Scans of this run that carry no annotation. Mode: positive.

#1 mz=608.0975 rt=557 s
m/z, intensidad
608.094, 327
605.403, 323
563.370, 346
505.337, 317
467.305, 333
409.266, 311
273.188, 294
186.124, 1000
87.043, 291
81.029, 353

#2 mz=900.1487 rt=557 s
m/z, intensidad
900.151, 1000
795.543, 330
737.504, 255
679.452, 416
621.423, 395
563.381, 423
505.328, 309
447.298, 273
226.953, 761
158.964, 255

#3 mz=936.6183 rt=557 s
m/z, intensidad
933.688, 106
904.130, 207
903.632, 526
903.133, 1000
902.626, 975
901.624, 210
430.909, 109
362.926, 72
226.950, 328
158.961, 75

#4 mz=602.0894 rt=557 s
m/z, intensidad
599.729, 730
599.396, 755
447.300, 421
267.175, 288
226.951, 1000
215.145, 241
175.132, 260
158.965, 381
117.091, 297
90.975, 341

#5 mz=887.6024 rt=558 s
m/z, intensidad
887.603, 1000
885.620, 83
865.100, 91
864.603, 77
795.546, 75
621.425, 73
244.170, 99
233.180, 73
226.950, 247
216.921, 119

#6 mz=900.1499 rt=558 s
m/z, intensidad
900.147, 1000
872.571, 294
795.552, 326
737.498, 311
679.464, 350
622.426, 258
621.419, 320
505.334, 450
226.949, 499
117.091, 296

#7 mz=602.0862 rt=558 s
m/z, intensidad
600.067, 501
599.733, 988
599.397, 553
438.288, 487
247.831, 354
226.951, 1000
186.125, 359
158.964, 359
117.092, 391
90.978, 531

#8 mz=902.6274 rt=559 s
m/z, intensidad
902.628, 1000
900.650, 42
900.152, 48
899.649, 8
899.608, 11
873.584, 11
873.087, 12
872.579, 15
737.503, 7
226.953, 12

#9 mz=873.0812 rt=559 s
m/z, intensidad
873.081, 1000
871.116, 53
870.604, 96
870.100, 97
850.570, 70
850.071, 82
849.574, 85
821.062, 29
226.952, 66
87.045, 26

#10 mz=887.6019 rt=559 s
m/z, intensidad
887.601, 1000
885.615, 72
864.587, 104
679.461, 85
302.209, 71
273.189, 56
226.954, 75
175.134, 68
157.127, 58
117.092, 115

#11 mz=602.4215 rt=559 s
m/z, intensidad
600.068, 373
599.736, 1000
599.405, 710
447.298, 267
409.264, 203
380.247, 201
247.828, 274
226.953, 465
186.121, 266
81.031, 271

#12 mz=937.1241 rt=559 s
m/z, intensidad
933.689, 60
904.631, 121
904.133, 228
903.629, 669
903.127, 1000
902.626, 925
902.134, 45
901.610, 62
226.950, 129
158.964, 65

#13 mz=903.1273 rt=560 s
m/z, intensidad
903.128, 1000
901.619, 72
901.148, 23
900.651, 38
900.149, 42
873.576, 7
873.085, 20
872.578, 25
679.457, 8
447.297, 8

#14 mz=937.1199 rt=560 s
m/z, intensidad
933.138, 46
904.639, 93
904.129, 225
903.625, 439
903.129, 1000
902.627, 864
902.127, 84
901.622, 107
226.951, 156
158.964, 48

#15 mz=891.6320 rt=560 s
m/z, intensidad
889.644, 111
889.611, 106
889.114, 183
888.607, 767
888.103, 894
887.599, 1000
563.379, 111
302.208, 108
244.166, 203
117.090, 115

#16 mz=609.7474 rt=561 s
m/z, intensidad
609.749, 1000
563.373, 8
505.329, 7
409.764, 6
409.274, 6
313.199, 6
248.170, 5
197.115, 6
117.093, 6
81.031, 9

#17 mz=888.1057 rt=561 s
m/z, intensidad
888.105, 1000
886.600, 157
865.601, 81
865.116, 79
864.602, 93
621.410, 93
563.372, 86
505.345, 86
226.951, 101
157.123, 77

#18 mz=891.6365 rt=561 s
m/z, intensidad
889.107, 186
888.607, 640
888.105, 1000
887.604, 710
864.606, 113
273.187, 115
244.165, 116
233.176, 115
226.951, 99
117.091, 150

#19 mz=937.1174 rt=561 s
m/z, intensidad
904.631, 78
904.130, 366
903.632, 522
903.125, 1000
902.625, 985
902.120, 82
901.626, 76
430.907, 63
362.927, 126
226.952, 215

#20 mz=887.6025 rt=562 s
m/z, intensidad
887.605, 1000
885.625, 85
865.100, 82
864.601, 70
679.448, 60
447.293, 101
273.188, 76
226.951, 140
117.091, 74
99.080, 59

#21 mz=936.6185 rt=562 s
m/z, intensidad
905.131, 55
904.635, 88
904.130, 182
903.634, 502
903.125, 873
902.626, 1000
902.126, 47
634.885, 51
362.925, 48
226.950, 171

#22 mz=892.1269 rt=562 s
m/z, intensidad
889.114, 239
888.609, 860
888.105, 1000
887.600, 342
795.540, 170
679.455, 130
563.379, 132
447.289, 126
226.950, 227
117.090, 159

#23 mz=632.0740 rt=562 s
m/z, intensidad
629.104, 257
628.760, 382
610.415, 240
610.082, 546
609.751, 1000
609.413, 900
362.927, 105
226.952, 773
158.962, 284
90.977, 108

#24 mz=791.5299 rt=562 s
m/z, intensidad
791.531, 1000
789.534, 190
788.522, 107
765.525, 87
765.194, 221
764.857, 180
764.518, 131
420.886, 102
226.952, 420
206.138, 130

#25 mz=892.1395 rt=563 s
m/z, intensidad
889.592, 169
889.107, 390
888.607, 666
888.098, 1000
887.591, 262
795.543, 141
679.464, 150
563.378, 139
273.188, 248
244.162, 128

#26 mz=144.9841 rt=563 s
m/z, intensidad
144.982, 224
131.960, 139
123.966, 22
121.966, 1000
103.954, 23

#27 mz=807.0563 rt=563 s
m/z, intensidad
807.062, 1000
805.518, 181
803.523, 116
783.545, 122
782.859, 183
430.915, 173
404.922, 90
226.951, 476
200.957, 92
158.963, 291

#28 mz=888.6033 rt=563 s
m/z, intensidad
888.600, 1000
886.592, 215
865.099, 172
864.605, 135
853.583, 149
621.422, 180
563.375, 177
244.169, 209
233.173, 279
226.951, 380

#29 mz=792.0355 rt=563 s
m/z, intensidad
792.033, 1000
790.040, 85
789.557, 223
789.059, 102
788.889, 67
769.025, 88
768.534, 92
556.869, 67
354.888, 82
226.951, 121

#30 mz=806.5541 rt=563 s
m/z, intensidad
806.557, 1000
804.570, 90
802.869, 102
783.542, 112
783.196, 116
498.906, 112
430.913, 180
362.926, 87
226.953, 604
158.963, 284

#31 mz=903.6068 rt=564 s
m/z, intensidad
902.106, 1000
901.604, 761
901.150, 313
900.647, 611
900.145, 480
872.575, 175
621.413, 210
505.337, 176
362.924, 188
226.951, 414

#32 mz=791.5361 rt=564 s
m/z, intensidad
791.537, 1000
789.057, 75
788.726, 75
769.034, 107
768.542, 72
764.867, 134
747.497, 70
420.796, 66
226.954, 85
216.925, 70

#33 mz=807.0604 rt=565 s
m/z, intensidad
807.061, 1000
805.541, 220
804.571, 57
764.519, 64
498.895, 67
430.913, 57
370.806, 60
273.199, 54
226.950, 166
158.963, 64

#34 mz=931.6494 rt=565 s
m/z, intensidad
931.644, 1000
929.682, 59
903.633, 131
903.132, 317
902.628, 284
901.592, 54
430.914, 51
252.879, 50
226.951, 157
90.977, 71

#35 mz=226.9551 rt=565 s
m/z, intensidad
172.092, 28
161.970, 22
159.967, 41
158.963, 584
90.977, 1000
87.042, 21
83.087, 29
83.050, 36

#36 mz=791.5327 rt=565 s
m/z, intensidad
791.534, 1000
789.550, 103
789.056, 72
769.536, 46
769.036, 60
768.520, 88
765.195, 60
764.860, 48
226.953, 85
158.964, 63

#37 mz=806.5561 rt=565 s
m/z, intensidad
806.557, 1000
804.067, 33
803.532, 41
803.203, 32
802.522, 32
802.208, 32
783.214, 38
362.924, 37
226.952, 203
158.968, 81

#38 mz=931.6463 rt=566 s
m/z, intensidad
931.647, 1000
929.682, 40
929.179, 48
903.629, 55
903.121, 111
902.619, 172
902.105, 59
252.876, 50
226.953, 99
184.889, 36

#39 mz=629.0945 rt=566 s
m/z, intensidad
629.095, 1000
627.425, 15
610.419, 16
609.749, 24
609.419, 34
306.207, 17
244.162, 18
226.952, 130
157.103, 15
117.091, 20

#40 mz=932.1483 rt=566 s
m/z, intensidad
932.145, 1000
930.631, 162
930.169, 40
929.652, 35
903.132, 74
902.619, 139
902.104, 90
901.607, 67
430.913, 39
226.952, 149

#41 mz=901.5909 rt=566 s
m/z, intensidad
901.601, 1000
899.628, 123
899.124, 48
879.102, 116
878.597, 94
498.894, 30
430.913, 48
226.952, 88
158.962, 27
87.045, 76

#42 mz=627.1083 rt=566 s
m/z, intensidad
609.421, 197
603.010, 186
420.890, 169
306.210, 230
305.874, 302
267.176, 339
226.950, 1000
158.965, 298
99.080, 230
90.978, 312

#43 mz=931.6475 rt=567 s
m/z, intensidad
931.646, 1000
929.679, 61
929.172, 41
903.630, 14
903.117, 37
902.612, 76
902.105, 34
901.596, 63
795.551, 14
226.952, 43

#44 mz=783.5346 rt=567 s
m/z, intensidad
783.539, 1000
781.839, 155
781.544, 247
779.512, 139
764.535, 229
226.951, 403
216.921, 174
177.126, 132
158.964, 247
90.978, 134

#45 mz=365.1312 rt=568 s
m/z, intensidad
363.246, 120
252.866, 62
243.102, 158
228.957, 57
226.954, 543
184.889, 59
163.076, 61
158.964, 424
132.995, 53
90.977, 1000

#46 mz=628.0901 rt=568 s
m/z, intensidad
628.093, 1000
625.411, 81
621.426, 80
608.735, 77
352.797, 69
247.830, 146
226.953, 252
158.963, 148
117.093, 88
90.976, 106

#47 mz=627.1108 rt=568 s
m/z, intensidad
627.119, 330
625.427, 472
603.399, 341
561.357, 364
389.261, 392
302.207, 415
273.188, 330
226.948, 1000
215.148, 312
158.964, 892

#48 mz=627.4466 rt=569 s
m/z, intensidad
619.409, 421
609.074, 454
563.381, 560
448.301, 380
447.290, 431
226.949, 1000
175.131, 333
158.963, 569
117.092, 384
81.030, 421

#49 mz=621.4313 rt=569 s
m/z, intensidad
619.738, 272
619.409, 1000
619.366, 778
619.082, 959
618.745, 963
618.062, 207
247.827, 268
186.124, 226
117.092, 250
115.076, 232

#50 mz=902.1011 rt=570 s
m/z, intensidad
902.100, 1000
900.127, 40
899.621, 86
899.270, 23
899.116, 64
879.606, 41
879.097, 70
878.592, 76
226.952, 36
87.045, 19

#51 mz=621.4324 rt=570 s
m/z, intensidad
619.748, 226
619.410, 553
619.079, 791
618.744, 1000
618.067, 192
603.404, 156
409.261, 155
248.167, 174
247.829, 185
81.032, 164

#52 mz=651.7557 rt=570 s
m/z, intensidad
649.451, 97
629.764, 130
629.429, 409
629.095, 718
628.759, 1000
628.427, 146
628.090, 87
338.107, 166
337.106, 916
158.963, 85

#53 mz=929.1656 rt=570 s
m/z, intensidad
929.172, 1000
901.599, 244
795.547, 292
737.494, 208
679.468, 305
563.377, 174
420.892, 183
226.952, 582
117.092, 174
87.044, 164

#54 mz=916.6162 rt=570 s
m/z, intensidad
916.621, 1000
914.664, 57
914.127, 71
894.620, 54
894.128, 107
893.616, 67
737.513, 54
677.448, 54
389.252, 63
226.953, 111

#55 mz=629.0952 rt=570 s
m/z, intensidad
629.096, 1000
627.109, 7
467.307, 11
447.290, 8
389.251, 9
305.876, 8
267.176, 8
247.831, 11
226.949, 13
186.124, 8

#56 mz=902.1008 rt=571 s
m/z, intensidad
902.101, 1000
900.118, 53
899.622, 73
899.118, 61
880.095, 28
879.599, 70
879.100, 96
878.598, 90
226.952, 44
87.046, 44

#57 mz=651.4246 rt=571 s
m/z, intensidad
647.756, 97
630.105, 113
629.763, 385
629.430, 540
629.095, 962
628.761, 1000
628.423, 100
628.097, 137
337.107, 590
226.947, 115

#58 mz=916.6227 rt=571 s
m/z, intensidad
916.619, 1000
914.654, 73
894.133, 134
864.594, 72
795.542, 77
563.387, 66
226.952, 257
216.925, 54
157.119, 72
117.090, 77

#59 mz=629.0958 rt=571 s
m/z, intensidad
629.096, 1000
627.439, 7
505.336, 7
447.294, 7
389.247, 9
267.175, 7
247.832, 9
226.952, 9
215.147, 8
117.091, 8

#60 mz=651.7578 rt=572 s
m/z, intensidad
649.417, 51
648.469, 53
648.434, 65
630.093, 59
629.769, 283
629.435, 713
629.096, 952
628.761, 1000
338.108, 125
337.105, 571

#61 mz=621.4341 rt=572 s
m/z, intensidad
619.752, 240
619.409, 587
619.367, 293
619.078, 1000
618.748, 613
603.407, 138
380.247, 137
216.924, 146
186.125, 189
81.031, 167

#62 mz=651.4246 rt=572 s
m/z, intensidad
648.435, 71
648.106, 50
630.102, 78
629.764, 241
629.429, 626
629.095, 1000
628.764, 891
628.086, 48
338.106, 125
337.106, 447

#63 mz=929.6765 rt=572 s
m/z, intensidad
929.668, 1000
911.628, 197
901.594, 257
795.551, 257
737.500, 288
679.463, 309
622.426, 201
621.418, 239
505.336, 290
226.952, 282

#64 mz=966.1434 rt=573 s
m/z, intensidad
966.141, 80
933.648, 63
933.152, 254
932.648, 481
932.146, 864
932.060, 57
931.645, 1000
931.135, 79
634.872, 48
226.951, 219

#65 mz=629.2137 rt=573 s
m/z, intensidad
629.214, 1000
621.539, 13
447.377, 9
438.366, 7
389.330, 8
325.275, 6
306.263, 6
267.226, 11
226.994, 12
186.158, 8

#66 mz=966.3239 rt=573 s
m/z, intensidad
933.821, 75
933.317, 238
932.821, 594
932.324, 1000
931.821, 885
931.313, 69
930.806, 79
430.991, 60
226.994, 160
158.994, 75

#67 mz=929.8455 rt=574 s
m/z, intensidad
929.842, 1000
911.799, 159
737.641, 166
679.591, 404
621.530, 371
563.480, 337
505.433, 272
447.376, 169
226.993, 401
175.164, 259

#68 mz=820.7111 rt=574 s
m/z, intensidad
820.710, 1000
818.744, 104
818.230, 70
817.856, 118
817.702, 61
798.201, 96
797.688, 59
498.992, 39
420.967, 59
226.997, 205

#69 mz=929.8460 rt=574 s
m/z, intensidad
929.844, 1000
853.756, 255
737.634, 175
679.593, 228
621.535, 306
563.479, 272
505.427, 205
447.377, 241
226.993, 383
87.061, 164

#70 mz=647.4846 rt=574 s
m/z, intensidad
647.483, 425
629.889, 166
629.615, 72
629.546, 191
629.218, 847
628.880, 1000
337.171, 526
243.986, 108
226.991, 120
158.997, 91

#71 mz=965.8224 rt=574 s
m/z, intensidad
961.849, 53
961.355, 59
933.829, 113
933.328, 199
932.830, 469
932.325, 863
931.820, 1000
930.799, 98
337.168, 59
226.993, 133

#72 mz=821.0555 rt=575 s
m/z, intensidad
821.055, 1000
818.726, 50
818.589, 55
818.072, 181
817.706, 81
798.045, 96
533.430, 55
447.903, 57
226.951, 215
158.962, 89

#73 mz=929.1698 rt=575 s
m/z, intensidad
929.172, 1000
908.124, 243
907.613, 216
795.551, 314
679.454, 336
621.422, 325
505.332, 300
447.293, 333
226.951, 203
158.965, 333

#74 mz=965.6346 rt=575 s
m/z, intensidad
965.631, 91
961.665, 73
961.164, 100
933.150, 179
932.648, 378
932.145, 755
931.645, 1000
931.133, 124
930.619, 105
226.952, 214

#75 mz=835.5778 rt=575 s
m/z, intensidad
835.576, 1000
833.612, 106
566.875, 91
498.903, 135
430.911, 170
362.925, 150
227.954, 106
226.950, 883
158.963, 176
90.975, 106

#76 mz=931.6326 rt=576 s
m/z, intensidad
931.645, 1000
929.663, 36
929.158, 37
928.643, 12
928.147, 12
908.110, 11
901.609, 7
621.429, 7
226.951, 14
87.046, 9

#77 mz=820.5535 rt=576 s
m/z, intensidad
820.552, 1000
818.085, 84
798.556, 55
798.057, 50
797.552, 88
786.528, 47
533.425, 50
226.953, 119
158.966, 75
157.122, 99

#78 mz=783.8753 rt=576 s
m/z, intensidad
783.871, 1000
782.215, 85
781.553, 69
781.498, 72
780.513, 61
767.850, 53
764.523, 53
226.950, 121
177.016, 52
175.139, 50

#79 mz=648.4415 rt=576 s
m/z, intensidad
648.441, 747
646.428, 150
645.788, 75
630.100, 79
629.762, 125
629.432, 361
629.094, 826
628.760, 1000
337.101, 691
226.951, 113

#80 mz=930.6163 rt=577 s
m/z, intensidad
930.621, 1000
928.637, 89
928.139, 100
908.119, 52
907.628, 54
795.542, 39
313.197, 24
226.951, 75
158.962, 24
87.044, 31

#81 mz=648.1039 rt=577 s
m/z, intensidad
648.107, 1000
646.442, 146
629.767, 71
629.429, 272
629.098, 467
628.762, 425
338.106, 106
337.102, 533
226.949, 70
90.978, 77

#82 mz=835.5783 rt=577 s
m/z, intensidad
835.579, 1000
833.090, 38
782.845, 45
702.863, 53
498.904, 42
430.911, 103
362.927, 85
226.952, 527
158.964, 148
87.043, 60

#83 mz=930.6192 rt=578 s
m/z, intensidad
930.618, 1000
928.633, 69
928.144, 78
908.620, 50
908.117, 80
907.619, 60
878.589, 23
563.377, 24
226.949, 54
218.920, 22

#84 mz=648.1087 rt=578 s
m/z, intensidad
648.108, 1000
646.421, 64
629.759, 41
629.437, 116
629.094, 196
628.756, 265
338.108, 57
337.105, 283
311.920, 54
226.957, 45

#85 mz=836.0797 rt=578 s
m/z, intensidad
836.081, 1000
833.105, 71
566.894, 102
498.901, 134
430.915, 173
362.923, 175
226.951, 522
158.965, 70
157.116, 56
99.083, 64

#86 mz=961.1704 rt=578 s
m/z, intensidad
961.168, 1000
959.651, 411
958.689, 81
932.659, 102
932.620, 118
932.157, 188
931.642, 419
931.124, 281
930.625, 331
226.952, 171

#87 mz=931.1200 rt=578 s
m/z, intensidad
931.122, 1000
929.147, 56
928.643, 87
928.148, 59
908.620, 39
908.115, 65
907.610, 42
430.917, 14
226.949, 16
87.043, 28

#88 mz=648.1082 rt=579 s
m/z, intensidad
648.109, 1000
646.441, 42
629.765, 30
629.435, 76
629.104, 95
628.760, 177
628.411, 45
628.071, 50
338.113, 29
337.106, 195

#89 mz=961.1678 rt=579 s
m/z, intensidad
961.171, 1000
959.661, 440
958.190, 64
933.169, 59
932.139, 166
931.638, 244
931.126, 291
930.617, 311
226.951, 259
158.963, 90

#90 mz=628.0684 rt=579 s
m/z, intensidad
625.915, 570
603.407, 395
563.375, 453
352.903, 447
247.827, 826
226.952, 1000
200.953, 424
175.135, 378
158.965, 488
90.975, 430

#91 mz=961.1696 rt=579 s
m/z, intensidad
961.169, 1000
959.650, 240
958.193, 88
932.639, 37
932.126, 99
931.628, 123
931.120, 279
930.628, 193
226.953, 89
158.963, 33

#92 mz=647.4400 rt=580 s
m/z, intensidad
647.435, 1000
629.090, 147
628.761, 180
628.415, 75
577.969, 59
445.278, 100
337.104, 313
302.207, 65
117.092, 84
81.032, 78

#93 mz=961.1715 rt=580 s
m/z, intensidad
961.169, 1000
959.657, 135
958.692, 57
958.199, 26
957.669, 24
932.134, 38
931.633, 93
931.125, 113
930.620, 117
226.951, 43

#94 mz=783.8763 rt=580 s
m/z, intensidad
783.874, 1000
782.356, 53
781.885, 44
762.514, 41
287.210, 40
243.943, 39
229.148, 39
226.952, 155
200.125, 38
158.964, 63

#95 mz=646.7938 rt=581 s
m/z, intensidad
628.759, 249
628.406, 171
563.374, 263
467.812, 203
350.217, 184
337.102, 1000
286.859, 163
273.188, 163
247.831, 276
81.031, 247

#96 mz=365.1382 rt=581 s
m/z, intensidad
365.137, 1000
363.246, 55
252.870, 13
243.104, 28
227.955, 22
226.952, 158
184.890, 23
158.961, 112
91.952, 11
90.977, 145

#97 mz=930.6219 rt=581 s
m/z, intensidad
930.622, 1000
929.018, 16
928.652, 67
928.142, 55
909.605, 14
908.625, 47
908.115, 76
907.616, 87
226.951, 55
158.964, 18

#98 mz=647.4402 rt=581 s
m/z, intensidad
647.439, 1000
628.766, 45
623.412, 54
621.423, 37
389.256, 49
338.107, 42
337.106, 182
157.105, 52
117.090, 38
99.082, 39

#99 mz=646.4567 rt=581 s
m/z, intensidad
621.415, 930
582.397, 500
563.372, 648
505.330, 627
447.296, 774
389.253, 951
337.106, 1000
331.735, 500
273.196, 486
158.965, 500

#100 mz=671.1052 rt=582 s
m/z, intensidad
669.432, 415
649.443, 112
649.116, 197
648.784, 412
648.447, 888
648.112, 1000
647.773, 108
647.442, 128
362.927, 80
226.955, 140

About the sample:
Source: Homo sapiens
Mass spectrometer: maXis
Material: feces
Data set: Danone fermentation study
Repository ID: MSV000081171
